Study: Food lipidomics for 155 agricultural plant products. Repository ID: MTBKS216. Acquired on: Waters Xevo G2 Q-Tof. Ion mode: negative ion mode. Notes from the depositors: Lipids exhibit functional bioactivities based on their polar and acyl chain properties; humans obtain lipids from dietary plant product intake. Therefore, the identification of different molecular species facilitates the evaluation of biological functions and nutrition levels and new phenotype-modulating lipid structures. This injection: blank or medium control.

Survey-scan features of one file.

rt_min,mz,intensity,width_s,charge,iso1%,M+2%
12.53,130.036,1.4e2,3,-,-,-
12.53,137.015,1.4e2,2,-,-,-
12.53,134.034,1.4e2,2,-,-,-
12.54,671.458,2.6e2,2,-,-,-
12.54,324.709,2.0e2,4,-,-,-
12.54,110.037,1.4e2,1,-,-,-
12.55,148.052,1.6e2,2,-,-,-
12.55,243.898,2.7e2,1,-,-,-
12.55,669.463,2.1e2,2,-,-,-
12.55,320.714,4.2e2,1,-,-,-
12.55,299.196,3.0e2,2,-,-,-
12.56,428.621,1.7e2,3,-,-,-
12.56,318.715,4.0e2,1,-,-,-
12.56,137.031,2.5e2,2,-,-,-
12.57,671.469,3.8e2,2,-,-,-
12.57,162.895,1.8e2,2,-,-,-
12.57,142.880,1.7e2,2,-,-,-
12.58,697.479,2.5e2,2,-,-,-
12.58,158.972,1.9e2,2,-,-,-
12.58,177.863,1.4e2,3,-,-,-
12.59,199.800,2.6e2,4,-,-,-
12.59,106.040,2.2e2,3,-,-,-
12.59,671.471,3.1e2,4,-,-,-
12.60,127.051,1.5e2,2,-,-,-
12.61,169.872,1.4e2,1,-,-,-
12.61,134.034,2.8e2,2,-,-,-
12.62,144.883,4.5e2,2,-,-,-
12.62,255.820,2.5e2,3,-,-,-
12.62,201.955,1.7e2,3,-,-,-
12.62,123.061,1.9e2,2,-,-,-
12.62,158.975,1.9e2,1,-,-,-
12.62,130.991,1.4e2,1,-,-,-
12.62,318.723,1.3e2,1,-,-,-
12.62,672.461,1.3e2,4,-,-,-
12.63,142.873,3.4e2,2,-,-,-
12.63,119.946,2.3e2,3,-,-,-
12.63,148.051,2.0e2,3,-,-,-
12.63,187.942,1.6e2,2,-,-,-
12.64,197.812,4.0e2,2,-,-,-
12.64,221.841,3.9e2,4,-,-,-
12.64,136.053,1.6e2,7,-,-,-
12.65,134.039,2.2e2,3,-,-,-
12.65,159.893,2.0e2,2,-,-,-
12.66,144.885,2.5e2,2,-,-,-
12.66,299.201,2.8e2,3,-,-,-
12.66,107.024,1.8e2,2,-,-,-
12.66,693.454,1.5e2,2,-,-,-
12.67,181.939,3.1e2,1,-,-,-
12.67,158.978,2.5e2,2,-,-,-
12.67,696.462,2.4e2,4,-,-,-
12.68,669.446,3.9e2,9,-,-,-
12.68,144.881,3.7e2,2,-,-,-
12.68,124.054,2.3e2,3,-,-,-
12.68,139.007,2.0e2,1,-,-,-
12.70,670.456,2.3e2,2,-,-,-
12.70,134.037,1.9e2,1,-,-,-
12.70,195.813,3.3e2,2,-,-,-
12.70,261.884,1.3e2,3,-,-,-
12.71,100.937,1.7e2,2,-,-,-
12.71,672.453,3.8e2,2,-,-,-
12.71,142.043,1.6e2,3,-,-,-
12.72,142.884,2.7e2,9,-,-,-
12.72,158.974,2.6e2,2,-,-,-
12.72,318.717,1.6e2,2,-,-,-
12.73,174.954,1.7e2,2,-,-,-
12.73,695.467,3.9e2,2,-,-,-
12.73,672.467,2.9e2,2,-,-,-
12.73,245.891,2.7e2,2,-,-,-
12.73,133.042,2.2e2,3,-,-,-
12.73,216.882,1.9e2,3,-,-,-
12.74,148.053,3.2e2,1,-,-,-
12.74,160.841,2.0e2,2,-,-,-
12.74,324.713,3.5e2,3,-,-,-
12.75,136.050,2.9e2,4,-,-,-
12.75,221.844,2.6e2,4,-,-,-
12.75,168.991,1.6e2,2,-,-,-
12.76,693.453,1.8e2,2,-,-,-
12.76,130.046,1.6e2,4,-,-,-
12.76,100.933,2.2e2,2,-,-,-
12.77,245.898,2.4e2,2,-,-,-
12.77,195.810,3.1e2,3,-,-,-
12.77,187.868,2.2e2,2,-,-,-
12.78,669.442,4.3e2,2,-,-,-
12.78,255.819,2.4e2,3,-,-,-
12.78,299.202,1.9e2,3,-,-,-
12.78,318.716,3.2e2,2,-,-,-
12.79,672.472,4.5e2,1,-,-,-
12.79,107.025,1.9e2,4,-,-,-
12.80,695.455,3.2e2,2,-,-,-
12.80,141.866,1.5e2,2,-,-,-
12.80,143.867,2.5e2,3,-,-,-
12.80,245.895,2.2e2,2,-,-,-
12.81,162.836,4.0e2,1,-,-,-
12.81,216.885,3.2e2,4,-,-,-
12.81,199.806,1.7e2,4,-,-,-
12.81,673.474,3.6e2,2,-,-,-
12.81,255.823,3.5e2,2,-,-,-
12.81,182.837,1.6e2,3,-,-,-
12.82,137.012,2.1e2,2,-,-,-
12.82,197.806,2.7e2,3,-,-,-
12.82,148.051,2.2e2,3,-,-,-
12.83,106.037,2.2e2,1,-,-,-
12.84,693.443,3.3e2,4,-,-,-
12.84,216.878,2.6e2,2,-,-,-
12.84,174.955,1.9e2,3,-,-,-
12.84,123.058,1.8e2,7,-,-,-
12.84,697.465,1.5e2,2,-,-,-
12.84,134.039,2.3e2,3,-,-,-
12.85,255.818,3.2e2,2,-,-,-
12.85,670.451,2.8e2,4,-,-,-
12.86,189.859,3.4e2,4,-,-,-
12.86,141.873,1.7e2,3,-,-,-
12.86,120.057,1.4e2,1,-,-,-
12.87,695.465,3.3e2,3,1,62,-
12.87,106.044,2.2e2,3,-,-,-
12.87,324.717,1.9e2,3,-,-,-
12.87,124.051,2.0e2,1,-,-,-
12.87,158.978,1.4e2,4,-,-,-
12.88,187.860,4.3e2,3,-,-,-
12.88,142.884,2.3e2,1,-,-,-
12.89,189.858,3.9e2,1,-,-,-
12.91,134.036,3.7e2,2,-,-,-
12.91,142.880,1.8e2,3,-,-,-
12.92,695.453,2.7e2,2,-,-,-
12.92,107.026,2.2e2,3,-,-,-
12.92,191.945,1.3e2,3,-,-,-
12.92,144.884,2.8e2,1,-,-,-
12.92,137.009,2.2e2,2,-,-,-
12.92,164.836,1.8e2,6,-,-,-
12.93,168.887,2.1e2,4,-,-,-
12.94,144.876,3.7e2,2,-,-,-
12.94,670.451,2.4e2,3,-,-,-
12.94,697.469,1.6e2,4,-,-,-
12.94,119.027,1.4e2,3,-,-,-
12.94,121.042,2.6e2,6,-,-,-
12.94,216.885,2.4e2,2,-,-,-
12.94,130.969,1.6e2,2,-,-,-
12.94,324.709,2.8e2,9,-,-,-
12.94,318.715,2.1e2,3,-,-,-
12.94,318.927,1.7e2,2,-,-,-
12.95,142.885,1.8e2,2,-,-,-
12.96,134.868,2.3e2,3,-,-,-
12.96,263.888,1.6e2,1,-,-,-
12.97,322.715,3.9e2,3,-,-,-
12.98,144.884,2.8e2,2,-,-,-
13.00,695.453,2.8e2,2,-,-,-
13.00,180.920,2.2e2,1,-,-,-
13.01,219.846,4.2e2,3,-,-,-
13.01,164.837,2.9e2,1,-,-,-
13.01,110.041,2.5e2,1,-,-,-
13.01,123.055,2.4e2,1,-,-,-
13.01,107.025,1.9e2,5,-,-,-
13.01,210.889,2.2e2,2,-,-,-
13.02,146.962,3.8e2,3,-,-,-
13.02,136.049,1.7e2,3,-,-,-
13.03,106.043,2.7e2,5,-,-,-
13.03,130.965,2.1e2,3,-,-,-
13.03,124.053,2.0e2,2,-,-,-
13.04,102.935,2.3e2,3,-,-,-
13.04,137.008,3.0e2,3,-,-,-
13.04,121.037,2.6e2,1,-,-,-
13.04,214.877,2.4e2,2,-,-,-
13.04,304.915,3.5e2,2,-,-,-
13.05,120.056,1.9e2,2,-,-,-
13.06,182.840,2.9e2,2,-,-,-
13.06,210.948,4.1e2,2,-,-,-
13.06,106.039,1.8e2,2,-,-,-
13.06,142.880,2.6e2,3,-,-,-
13.06,182.922,2.2e2,2,-,-,-
13.06,134.034,2.2e2,1,-,-,-
13.06,318.933,1.6e2,2,-,-,-
13.07,214.883,1.5e2,2,-,-,-
13.07,189.857,3.2e2,2,-,-,-
13.07,219.846,3.0e2,2,-,-,-
13.09,142.884,2.2e2,4,-,-,-
13.09,263.887,1.8e2,1,-,-,-
13.10,132.869,1.6e2,1,-,-,-
13.11,107.027,1.6e2,2,-,-,-
13.11,141.870,3.6e2,4,-,-,-
13.11,226.900,1.3e2,1,-,-,-
13.11,134.034,2.7e2,2,-,-,-
13.12,143.862,3.0e2,3,-,-,-
13.12,324.710,1.8e2,5,-,-,-
13.12,322.713,3.1e2,2,-,-,-
13.13,189.855,4.5e2,3,-,-,-
13.13,219.849,3.4e2,2,-,-,-
13.13,144.879,3.3e2,4,-,-,-
13.14,305.937,1.5e2,2,-,-,-
13.14,164.839,2.0e2,2,-,-,-
13.14,182.840,2.9e2,2,-,-,-
13.14,106.044,1.7e2,3,-,-,-
13.14,210.952,1.7e2,3,-,-,-
13.15,160.845,4.5e2,3,-,-,-
13.15,320.715,3.3e2,5,-,-,-
13.15,243.899,1.7e2,2,-,-,-
13.16,168.887,3.1e2,4,-,-,-
13.16,188.968,1.7e2,2,-,-,-
13.16,106.041,2.4e2,3,-,-,-
13.18,276.737,2.5e2,1,-,-,-
13.18,164.835,1.9e2,1,-,-,-
13.19,695.453,2.2e2,2,-,-,-
13.19,122.032,2.0e2,1,-,-,-
13.19,148.052,1.8e2,6,-,-,-
13.19,144.884,2.4e2,4,-,-,-
13.20,137.008,1.8e2,1,-,-,-
13.20,107.026,1.7e2,4,-,-,-
13.20,130.042,1.5e2,3,-,-,-
13.20,210.948,2.0e2,6,-,-,-
13.21,219.844,4.2e2,2,-,-,-
13.21,134.863,3.3e2,3,-,-,-
13.21,123.056,3.6e2,1,-,-,-
13.21,324.709,2.2e2,4,-,-,-
13.21,146.943,1.4e2,3,-,-,-
13.21,122.897,1.4e2,4,-,-,-
13.22,221.845,2.5e2,4,-,-,-
13.22,164.836,2.9e2,2,-,-,-
13.23,137.004,1.8e2,2,-,-,-
13.23,214.877,4.4e2,9,-,-,-
13.23,199.806,1.3e2,2,-,-,-
13.24,216.878,2.5e2,2,-,-,-
13.24,136.863,2.1e2,3,-,-,-
13.24,119.026,1.5e2,3,-,-,-
13.25,127.051,2.3e2,2,-,-,-
13.25,203.936,2.1e2,2,-,-,-
13.25,102.948,1.6e2,2,-,-,-
13.25,162.841,3.8e2,2,-,-,-
13.25,210.892,1.3e2,2,-,-,-
13.26,174.952,3.4e2,3,-,-,-
13.26,276.740,2.5e2,1,-,-,-
13.26,178.978,2.4e2,2,-,-,-
13.26,221.836,1.7e2,1,-,-,-
13.27,322.713,3.3e2,5,-,-,-
13.27,195.907,1.4e2,1,-,-,-
13.28,141.869,4.1e2,5,-,-,-
13.29,144.057,1.4e2,2,-,-,-
13.29,106.042,2.6e2,5,-,-,-
13.29,206.975,1.7e2,1,-,-,-
13.29,146.936,1.5e2,3,-,-,-
13.30,205.931,3.2e2,2,-,-,-
13.30,134.036,2.6e2,2,-,-,-
13.31,142.882,2.2e2,3,-,-,-
13.31,223.802,2.4e2,1,-,-,-
13.31,165.906,1.9e2,2,-,-,-
13.31,261.889,1.7e2,2,-,-,-
13.31,203.931,1.6e2,2,-,-,-
13.32,137.008,2.1e2,2,-,-,-
13.32,136.865,3.0e2,2,-,-,-
13.32,144.880,2.8e2,1,-,-,-
13.33,102.951,1.5e2,2,-,-,-
13.33,322.709,1.9e2,2,-,-,-
13.33,136.052,1.4e2,2,-,-,-
13.34,146.969,1.4e2,3,-,-,-
13.34,203.940,2.8e2,2,-,-,-
13.34,102.946,2.1e2,2,-,-,-
13.35,160.839,3.2e2,3,-,-,-
13.36,136.862,4.0e2,1,-,-,-
13.36,132.021,3.0e2,2,-,-,-
13.36,195.812,1.9e2,4,-,-,-
13.36,168.904,1.8e2,2,-,-,-
13.36,168.892,4.4e2,4,-,-,-
13.37,170.885,1.4e2,4,-,-,-
13.38,178.976,3.1e2,2,-,-,-
13.38,219.850,2.0e2,2,-,-,-
13.38,205.940,1.6e2,4,-,-,-
13.38,121.037,3.0e2,4,-,-,-
13.38,230.763,2.3e2,3,-,-,-
13.38,148.052,1.8e2,2,-,-,-
13.39,146.966,2.1e2,2,-,-,-
13.39,134.034,3.1e2,1,-,-,-
13.39,216.877,2.7e2,2,-,-,-
13.40,144.881,3.9e2,2,-,-,-
13.40,210.953,3.6e2,3,-,-,-
13.40,241.901,2.6e2,2,-,-,-
13.40,107.024,1.7e2,3,-,-,-
13.40,245.891,1.4e2,2,-,-,-
13.40,160.842,3.8e2,8,-,-,-
13.41,142.880,2.2e2,2,-,-,-
13.41,137.009,2.1e2,2,-,-,-
13.41,164.837,2.0e2,2,-,-,-
13.41,234.758,1.9e2,1,-,-,-
13.41,206.968,3.6e2,2,-,-,-
13.41,243.897,2.4e2,2,-,-,-
13.41,121.040,1.9e2,2,-,-,-
13.42,320.715,3.6e2,2,-,-,-
13.43,189.861,3.5e2,3,-,-,-
13.43,324.711,2.2e2,3,-,-,-
13.43,234.755,1.6e2,1,-,-,-
13.43,178.976,1.8e2,3,-,-,-
13.43,199.804,1.4e2,2,-,-,-
13.43,144.884,1.3e2,1,-,-,-
13.44,136.863,3.6e2,3,-,-,-
13.45,149.910,1.4e2,2,-,-,-
13.45,182.955,2.5e2,2,-,-,-
13.45,124.052,1.7e2,3,-,-,-
13.45,276.739,2.0e2,2,-,-,-
13.46,166.907,3.0e2,1,-,-,-
13.46,320.710,1.7e2,3,-,-,-
13.47,232.765,3.8e2,4,-,-,-
13.47,195.903,2.3e2,1,-,-,-
13.47,274.744,1.8e2,3,-,-,-
13.48,143.869,1.5e2,3,-,-,-
13.48,134.029,1.4e2,2,-,-,-
13.48,143.860,3.2e2,2,-,-,-
13.49,168.906,3.6e2,2,-,-,-
13.49,219.848,3.6e2,3,-,-,-
13.49,232.761,3.6e2,2,-,-,-
13.49,195.906,2.5e2,2,-,-,-
13.50,143.864,3.1e2,2,-,-,-
13.50,136.863,2.7e2,3,-,-,-
13.50,216.876,2.0e2,1,-,-,-
13.51,136.053,4.4e2,3,-,-,-
13.51,214.878,3.4e2,6,-,-,-
13.51,121.037,2.5e2,3,-,-,-
13.51,278.730,2.5e2,2,-,-,-
13.51,162.838,3.8e2,4,-,-,-
13.51,278.739,1.4e2,2,-,-,-
13.52,137.009,3.1e2,1,-,-,-
13.52,146.965,2.8e2,4,-,-,-
13.52,107.025,2.2e2,3,-,-,-
13.52,318.721,2.5e2,1,-,-,-
13.53,234.761,2.6e2,1,-,-,-
13.53,102.948,2.0e2,1,-,-,-
13.53,148.049,1.5e2,1,-,-,-
13.53,144.876,3.9e2,1,-,-,-
13.53,164.834,2.1e2,3,-,-,-
13.54,223.800,2.5e2,2,-,-,-
13.54,122.895,1.7e2,5,-,-,-
13.55,141.867,3.4e2,14,-,-,-
13.55,106.041,2.1e2,2,-,-,-
13.56,144.881,2.7e2,3,-,-,-
13.56,184.918,2.1e2,4,-,-,-
13.56,178.980,2.3e2,4,-,-,-
13.56,255.817,1.6e2,2,-,-,-
13.57,322.714,2.8e2,3,-,-,-
13.57,195.904,3.3e2,5,-,-,-
13.57,216.876,2.4e2,2,-,-,-
13.58,166.905,1.6e2,3,-,-,-
13.58,123.059,1.8e2,2,-,-,-
13.58,341.038,1.6e2,2,-,-,-
13.59,276.739,2.9e2,3,-,-,-
13.59,341.046,2.4e2,2,-,-,-
13.59,134.034,1.7e2,3,-,-,-
13.59,182.952,1.5e2,3,-,-,-
13.60,214.875,3.9e2,2,-,-,-
13.60,178.974,2.4e2,2,-,-,-
13.60,203.942,2.3e2,2,-,-,-
13.60,121.042,2.9e2,3,-,-,-
13.60,107.027,2.2e2,1,-,-,-
13.61,124.053,1.4e2,2,-,-,-
13.61,206.972,2.7e2,1,-,-,-
13.62,160.843,4.3e2,3,-,-,-
13.62,142.882,2.4e2,3,-,-,-
13.62,136.052,2.4e2,3,-,-,-
13.62,122.894,4.4e2,2,-,-,-
13.62,178.978,2.1e2,2,-,-,-
13.63,197.811,2.5e2,2,-,-,-
13.63,107.024,1.6e2,3,-,-,-
13.63,318.719,1.5e2,3,-,-,-
13.63,146.937,2.0e2,1,-,-,-
13.63,166.907,2.4e2,1,-,-,-
13.64,278.732,1.5e2,2,-,-,-
13.64,110.043,1.4e2,2,-,-,-
13.64,324.715,1.4e2,1,-,-,-
13.64,210.955,3.1e2,3,-,-,-
13.64,228.974,1.9e2,3,-,-,-
13.64,149.910,1.6e2,2,-,-,-
13.65,216.873,2.9e2,2,-,-,-
13.65,234.761,2.8e2,2,-,-,-
13.65,136.866,2.1e2,3,-,-,-
13.65,146.943,1.9e2,1,-,-,-
13.65,276.740,3.5e2,4,-,-,-
13.65,322.714,3.3e2,2,-,-,-
13.66,232.764,2.9e2,6,-,-,-
13.66,197.806,3.4e2,2,-,-,-
13.67,123.054,2.8e2,5,-,-,-
13.67,195.905,2.6e2,2,-,-,-
13.67,144.878,2.6e2,3,-,-,-
13.67,178.977,1.7e2,3,-,-,-
13.68,210.949,3.8e2,2,-,-,-
13.68,144.882,3.0e2,4,-,-,-
13.68,324.716,2.8e2,2,-,-,-
13.68,174.953,1.6e2,1,-,-,-
13.68,203.939,1.4e2,3,-,-,-
13.68,122.032,1.3e2,2,-,-,-
13.68,143.865,3.0e2,7,-,-,-
13.68,341.054,2.4e2,3,-,-,-
13.68,134.039,1.5e2,1,-,-,-
13.69,166.907,3.2e2,3,-,-,-
13.69,137.008,2.2e2,3,-,-,-
13.69,106.039,1.7e2,5,-,-,-
13.70,221.842,2.6e2,2,-,-,-
13.70,121.040,2.1e2,2,-,-,-
13.72,320.715,4.0e2,8,-,-,-
13.72,164.837,1.7e2,1,-,-,-
13.72,110.040,1.4e2,3,-,-,-
13.72,219.847,2.8e2,5,-,-,-
13.72,136.861,1.9e2,2,-,-,-
13.73,256.952,2.0e2,2,-,-,-
13.73,134.038,1.4e2,1,-,-,-
13.74,122.894,2.6e2,3,-,-,-
